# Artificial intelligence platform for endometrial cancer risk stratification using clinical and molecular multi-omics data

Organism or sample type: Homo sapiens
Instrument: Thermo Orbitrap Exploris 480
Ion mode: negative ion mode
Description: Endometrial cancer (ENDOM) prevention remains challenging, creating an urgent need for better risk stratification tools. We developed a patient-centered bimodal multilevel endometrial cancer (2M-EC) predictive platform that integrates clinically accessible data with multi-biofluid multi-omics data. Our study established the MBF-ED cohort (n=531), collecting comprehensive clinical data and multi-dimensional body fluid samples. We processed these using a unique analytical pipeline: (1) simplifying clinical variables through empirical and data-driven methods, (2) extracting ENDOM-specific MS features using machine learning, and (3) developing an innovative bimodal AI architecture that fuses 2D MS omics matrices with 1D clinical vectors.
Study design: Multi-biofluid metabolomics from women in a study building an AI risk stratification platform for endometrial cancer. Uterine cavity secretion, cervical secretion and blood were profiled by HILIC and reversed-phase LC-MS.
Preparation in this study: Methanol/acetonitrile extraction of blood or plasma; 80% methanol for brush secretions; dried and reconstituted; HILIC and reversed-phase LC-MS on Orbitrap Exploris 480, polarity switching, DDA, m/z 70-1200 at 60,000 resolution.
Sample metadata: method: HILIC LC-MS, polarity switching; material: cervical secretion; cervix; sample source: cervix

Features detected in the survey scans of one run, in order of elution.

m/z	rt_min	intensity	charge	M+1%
106.041	1.04	9.4e5	-	-
156.991	1.04	6.5e5	-	-
486.293	1.04	4.9e5	-	-
211.084	1.04	4.3e5	-	-
97.041	1.04	4.0e5	-	-
178.051	1.04	3.4e5	-	-
120.975	1.04	2.9e5	-	-
443.295	1.04	2.2e5	-	-
127.051	1.04	2.2e5	-	-
128.035	1.06	1.6e6	-	-
204.124	1.06	1.5e6	-	-
197.079	1.06	6.5e5	-	-
302.172	1.06	5.5e5	-	-
272.162	1.06	4.0e5	-	-
449.170	1.06	3.8e5	-	-
207.051	1.06	3.6e5	-	-
218.031	1.06	3.3e5	-	-
223.028	1.06	3.3e5	-	-
360.239	1.06	2.9e5	-	-
162.056	1.06	2.4e5	-	-
226.120	1.07	5.0e5	-	-
618.547	1.07	4.2e5	-	-
176.929	1.07	3.4e5	-	-
271.094	1.07	3.2e5	-	-
371.230	1.07	2.6e5	-	-
202.109	1.07	2.6e5	-	-
362.255	1.07	2.3e5	-	-
80.965	1.08	2.6e6	-	-
232.925	1.08	7.7e5	-	-
127.999	1.08	6.2e5	-	-
258.146	1.08	4.7e5	-	-
191.057	1.08	2.8e5	-	-
100.988	1.08	2.3e5	-	-
171.056	1.08	2.2e5	-	-
121.030	1.09	2.8e6	-	-
225.161	1.09	2.1e6	1	13
109.041	1.09	1.9e6	-	-
113.036	1.09	1.7e6	-	-
285.182	1.09	1.3e6	-	-
398.284	1.09	7.2e5	1	24
424.307	1.09	6.2e5	-	-
151.051	1.09	5.8e5	-	-
478.390	1.09	4.6e5	-	-
240.135	1.09	4.5e5	-	-
142.020	1.09	3.7e5	-	-
387.189	1.09	2.7e5	-	-
256.013	1.09	2.7e5	-	-
164.047	1.09	2.5e5	-	-
288.157	1.09	2.4e5	-	-
254.961	1.09	2.4e5	-	-
408.312	1.10	6.5e5	-	-
551.385	1.10	2.5e5	-	-
173.072	1.10	2.2e5	-	-
528.370	1.11	4.0e5	-	-
163.008	1.11	3.8e5	-	-
250.145	1.11	3.4e5	-	-
137.005	1.11	3.3e5	-	-
194.049	1.12	3.8e5	-	-
194.940	1.12	2.6e5	-	-
253.145	1.13	6.2e5	-	-
630.336	1.13	4.3e5	-	-
578.338	1.13	3.5e5	-	-
116.934	1.13	2.5e5	-	-
467.314	1.14	3.1e5	-	-
198.992	1.14	2.2e5	-	-
71.014	1.15	2.6e6	-	-
78.919	1.15	2.5e6	-	-
80.917	1.15	2.4e6	-	-
147.030	1.15	1.9e6	-	-
170.997	1.15	1.7e6	-	-
83.014	1.15	1.4e6	-	-
270.207	1.15	1.2e6	-	-
297.028	1.15	1.2e6	-	-
209.155	1.15	1.1e6	1	17
245.021	1.15	1.1e6	-	-
245.029	1.15	9.7e5	-	-
253.998	1.15	6.6e5	-	-
258.081	1.15	6.4e5	-	-
120.020	1.15	5.4e5	-	-
164.018	1.15	4.7e5	-	-
164.015	1.15	4.5e5	-	-
144.045	1.15	4.4e5	-	-
165.047	1.15	4.2e5	-	-
124.040	1.15	3.4e5	-	-
262.944	1.15	3.2e5	-	-
303.027	1.15	3.1e5	-	-
313.001	1.15	3.0e5	-	-
216.985	1.17	1.8e6	-	-
119.035	1.17	7.5e5	-	-
206.013	1.17	6.0e5	-	-
302.044	1.17	5.3e5	-	-
126.996	1.17	2.9e5	-	-
321.291	1.17	2.4e5	-	-
261.003	1.17	2.3e5	-	-
185.000	1.18	6.4e5	-	-
137.007	1.18	6.1e5	-	-
327.044	1.18	5.0e5	-	-
472.247	1.18	3.0e5	-	-
349.026	1.19	2.8e6	1	10
351.063	1.19	1.5e6	1	16
244.933	1.19	6.2e5	-	-
365.000	1.19	6.1e5	-	-
136.014	1.19	5.7e5	-	-
116.080	1.19	5.0e5	-	-
339.081	1.19	3.9e5	-	-
367.037	1.19	3.1e5	-	-
215.165	1.19	2.4e5	-	-
495.406	1.19	2.4e5	-	-
299.065	1.20	9.1e5	-	-
247.039	1.20	5.3e5	-	-
82.961	1.20	4.4e5	-	-
262.095	1.20	3.8e5	-	-
135.945	1.20	3.8e5	-	-
120.975	1.20	2.9e5	-	-
307.037	1.20	2.7e5	-	-
423.141	1.20	2.3e5	-	-
99.009	1.21	1.2e6	-	-
247.996	1.21	5.3e5	-	-
111.009	1.21	2.7e5	-	-
229.003	1.21	2.4e5	-	-
71.014	1.22	2.4e6	-	-
121.972	1.22	1.9e6	-	-
166.994	1.22	1.6e6	-	-
302.035	1.22	1.0e6	-	-
193.023	1.22	5.0e5	-	-
163.010	1.22	4.9e5	-	-
312.109	1.22	2.9e5	-	-
244.138	1.22	2.6e5	-	-
117.929	1.23	3.3e6	-	-
301.043	1.23	2.2e6	-	-
95.025	1.23	1.6e6	-	-
114.934	1.23	1.5e6	-	-
214.072	1.23	1.5e6	-	-
201.957	1.23	9.8e5	-	-
118.927	1.23	9.3e5	-	-
99.926	1.23	7.9e5	-	-
132.923	1.23	6.0e5	-	-
280.051	1.23	4.7e5	-	-
165.046	1.23	4.5e5	-	-
81.953	1.23	4.0e5	-	-
183.992	1.23	3.8e5	-	-
95.976	1.23	3.3e5	-	-
449.364	1.23	3.2e5	-	-
236.023	1.23	3.1e5	-	-
151.012	1.23	2.5e5	-	-
112.017	1.23	2.3e5	-	-
137.036	1.23	2.2e5	-	-
255.088	1.24	1.1e6	-	-
274.038	1.24	7.0e5	-	-
88.004	1.24	5.7e5	-	-
231.064	1.24	5.4e5	-	-
234.044	1.24	3.5e5	-	-
293.055	1.24	2.6e5	-	-
123.020	1.24	2.3e5	-	-
73.029	1.25	2.0e6	-	-
113.024	1.25	9.4e5	-	-
316.045	1.25	4.2e5	-	-
254.034	1.26	3.0e6	1	17
115.015	1.26	7.9e5	-	-
248.063	1.26	2.5e5	-	-
340.000	1.26	2.2e5	-	-
475.379	1.26	2.2e5	-	-
533.289	1.28	3.8e5	-	-
206.021	1.28	3.0e5	-	-
275.031	1.28	3.0e5	-	-
297.112	1.28	2.9e5	-	-
425.364	1.28	2.4e5	-	-
145.051	1.29	4.4e5	-	-
574.456	1.29	3.6e5	-	-
255.590	1.30	3.6e5	-	-
147.012	1.30	2.5e5	-	-
127.076	1.30	2.4e5	-	-
277.069	1.30	2.2e5	-	-
75.009	1.31	3.2e6	-	-
108.997	1.31	2.9e5	-	-
248.035	1.31	2.3e5	-	-
497.167	1.32	9.5e5	1	29
304.134	1.32	4.7e5	-	-
126.929	1.32	4.2e5	-	-
119.981	1.32	2.9e5	-	-
171.066	1.33	1.9e6	-	-
85.004	1.33	1.0e6	-	-
280.622	1.33	2.4e5	-	-
215.042	1.33	2.2e5	-	-
211.036	1.34	7.4e5	-	-
119.982	1.35	2.5e5	-	-
103.004	1.36	1.3e6	-	-
343.086	1.36	4.0e5	-	-
250.033	1.36	3.6e5	-	-
109.041	1.38	1.8e6	-	-
291.049	1.38	3.0e5	-	-
269.139	1.38	2.4e5	-	-
277.123	1.39	8.9e5	-	-
353.101	1.39	7.0e5	-	-
511.304	1.39	3.2e5	-	-
215.023	1.39	2.2e5	-	-
509.288	1.40	7.1e5	1	32
309.074	1.40	4.7e5	-	-
848.581	1.40	3.0e5	-	-
249.579	1.40	3.0e5	-	-
143.071	1.40	2.8e5	-	-
519.149	1.41	3.5e5	-	-
265.048	1.41	3.5e5	-	-
371.075	1.41	3.1e5	-	-
276.029	1.41	2.2e5	-	-
140.010	1.42	5.3e5	-	-
878.627	1.42	3.1e5	-	-
419.258	1.43	1.8e6	1	26
180.016	1.43	6.7e5	-	-
184.000	1.43	5.9e5	-	-
96.009	1.43	5.3e5	-	-
465.358	1.43	5.0e5	-	-
107.050	1.43	5.0e5	-	-
254.906	1.43	4.2e5	-	-
92.025	1.43	4.0e5	-	-
256.192	1.43	3.9e5	-	-
342.265	1.43	3.4e5	-	-
443.259	1.43	3.4e5	-	-
175.025	1.43	2.9e5	-	-
265.033	1.43	2.8e5	-	-
82.030	1.43	2.6e5	-	-
134.047	1.44	2.5e6	-	-
179.035	1.44	1.8e6	-	-
772.529	1.44	1.7e6	1	48
315.254	1.44	1.7e6	1	29
203.033	1.44	1.4e6	-	-
136.040	1.44	1.0e6	-	-
573.452	1.44	8.5e5	-	-
213.150	1.44	6.1e5	-	-
507.272	1.44	6.0e5	-	-
162.020	1.44	6.0e5	-	-
825.584	1.44	5.6e5	-	-
552.273	1.44	5.4e5	-	-
484.364	1.44	5.0e5	-	-
241.083	1.44	4.6e5	-	-
519.405	1.44	4.5e5	-	-
225.056	1.44	4.4e5	-	-
202.072	1.44	4.1e5	-	-
134.895	1.44	4.0e5	-	-
254.140	1.44	3.9e5	-	-
296.082	1.44	3.8e5	-	-
482.349	1.44	3.6e5	-	-
114.056	1.44	3.5e5	-	-
802.575	1.44	3.4e5	-	-
281.240	1.44	3.3e5	-	-
157.051	1.44	3.2e5	-	-
194.940	1.44	2.6e5	-	-
170.046	1.44	2.5e5	-	-
244.138	1.44	2.4e5	-	-
241.072	1.45	2.6e6	-	-
774.544	1.45	2.3e6	1	48
139.040	1.45	1.3e6	-	-
595.494	1.45	1.3e6	1	46
146.025	1.45	1.0e6	-	-
249.077	1.45	9.6e5	-	-
460.282	1.45	7.0e5	-	-
498.289	1.45	6.5e5	-	-
220.028	1.45	5.7e5	-	-
777.562	1.45	5.6e5	-	-
166.051	1.45	5.2e5	-	-
158.939	1.45	4.9e5	-	-
175.098	1.45	4.6e5	-	-
489.358	1.45	3.7e5	-	-
545.421	1.45	3.4e5	-	-
443.171	1.45	3.4e5	-	-
577.483	1.45	3.3e5	-	-
155.046	1.45	3.3e5	-	-
389.270	1.45	3.2e5	-	-
116.921	1.45	3.2e5	-	-
81.046	1.45	3.1e5	-	-
179.057	1.45	3.1e5	-	-
876.611	1.45	3.0e5	-	-
158.046	1.45	2.9e5	-	-
326.198	1.45	2.9e5	-	-
154.037	1.45	2.8e5	-	-
93.035	1.45	2.7e5	-	-
880.643	1.45	2.6e5	-	-
116.043	1.45	2.5e5	-	-
106.981	1.45	2.4e5	-	-
327.181	1.46	3.0e6	-	-
113.024	1.46	3.0e6	-	-
125.929	1.46	2.8e6	-	-
399.269	1.46	2.7e6	-	-
85.029	1.46	2.4e6	-	-
72.993	1.46	2.2e6	-	-
132.082	1.46	1.9e6	-	-
121.972	1.46	1.9e6	-	-
232.925	1.46	1.7e6	-	-
163.040	1.46	1.7e6	-	-
132.049	1.46	1.5e6	-	-
236.105	1.46	1.4e6	-	-
148.040	1.46	1.2e6	-	-
165.064	1.46	1.1e6	-	-
176.072	1.46	1.1e6	-	-
187.134	1.46	1.0e6	-	-
221.155	1.46	1.0e6	-	-
112.004	1.46	9.5e5	-	-
165.048	1.46	9.4e5	-	-
91.055	1.46	9.2e5	-	-
149.047	1.46	9.1e5	-	-
123.979	1.46	7.4e5	-	-
277.217	1.46	6.9e5	-	-
145.087	1.46	6.8e5	-	-
133.014	1.46	6.2e5	-	-
256.961	1.46	5.8e5	-	-
890.590	1.46	5.6e5	-	-
121.980	1.46	4.4e5	-	-
126.020	1.46	4.1e5	-	-
481.280	1.46	3.3e5	-	-
158.976	1.46	3.1e5	-	-
119.982	1.46	3.1e5	-	-
190.885	1.46	3.0e5	-	-
280.105	1.46	2.9e5	-	-
144.030	1.46	2.8e5	-	-
253.144	1.46	2.5e5	-	-
173.082	1.46	2.5e5	-	-
127.051	1.46	2.4e5	-	-
199.109	1.46	2.2e5	-	-
270.207	1.48	2.8e6	-	-
593.479	1.48	1.2e6	-	-
442.256	1.48	1.0e6	-	-
824.581	1.48	1.0e6	-	-
297.243	1.48	8.2e5	-	-
151.040	1.48	5.4e5	-	-
236.096	1.48	5.1e5	-	-
141.924	1.48	4.5e5	-	-
138.020	1.48	4.3e5	-	-
295.227	1.48	3.4e5	-	-
314.928	1.48	3.3e5	-	-
129.092	1.48	3.0e5	-	-
328.034	1.48	3.0e5	-	-
576.471	1.48	2.9e5	-	-
172.958	1.49	1.6e6	-	-
776.559	1.49	1.1e6	-	-
892.607	1.49	9.6e5	1	56
223.110	1.49	8.4e5	-	-
156.067	1.49	7.9e5	-	-
376.218	1.49	6.9e5	-	-
122.025	1.49	5.4e5	-	-
203.083	1.49	5.4e5	-	-
112.040	1.49	4.4e5	-	-
226.036	1.49	3.7e5	-	-
161.036	1.49	3.3e5	-	-
186.077	1.49	3.2e5	-	-
140.035	1.49	2.8e5	-	-
328.249	1.49	2.6e5	-	-
225.113	1.49	2.4e5	-	-
95.025	1.50	1.7e6	-	-
528.273	1.50	1.3e6	1	34
307.228	1.50	9.8e5	-	-
154.947	1.50	9.4e5	-	-
504.308	1.50	7.1e5	1	34
400.272	1.50	6.2e5	-	-
470.349	1.50	5.9e5	1	37
222.016	1.50	5.6e5	-	-
539.431	1.50	5.2e5	-	-
850.597	1.50	4.7e5	1	63
818.571	1.50	4.5e5	1	59
247.072	1.50	4.3e5	-	-
353.233	1.50	3.6e5	-	-
100.040	1.50	3.6e5	-	-
149.024	1.50	3.6e5	-	-
105.019	1.50	3.5e5	-	-
110.025	1.50	3.5e5	-	-
493.390	1.50	3.5e5	-	-
198.041	1.50	3.2e5	-	-
857.518	1.50	3.1e5	-	-
482.262	1.50	3.1e5	-	-
299.077	1.50	2.9e5	-	-
127.015	1.50	2.8e5	-	-
211.134	1.50	2.7e5	-	-
298.156	1.50	2.6e5	-	-
127.040	1.50	2.6e5	-	-
82.947	1.50	2.6e5	-	-
374.222	1.51	1.8e6	-	-
852.612	1.51	1.6e6	1	53
293.176	1.51	1.5e6	1	27
157.087	1.51	1.5e6	-	-
303.233	1.51	1.0e6	1	26
135.045	1.51	9.9e5	-	-
130.944	1.51	9.5e5	-	-
313.238	1.51	8.3e5	-	-
506.289	1.51	7.7e5	-	-
112.988	1.51	7.4e5	-	-
196.994	1.51	6.7e5	-	-
361.236	1.51	6.3e5	-	-
187.098	1.51	6.0e5	-	-
328.185	1.51	5.9e5	-	-
101.934	1.51	5.9e5	-	-
310.174	1.51	5.4e5	-	-
133.051	1.51	5.3e5	-	-
169.087	1.51	5.2e5	-	-
257.239	1.51	5.1e5	-	-
142.051	1.51	5.0e5	-	-
117.035	1.51	4.9e5	-	-
271.211	1.51	4.9e5	-	-
162.077	1.51	4.7e5	-	-
176.007	1.51	4.7e5	-	-
164.035	1.51	4.4e5	-	-
252.135	1.51	4.4e5	-	-
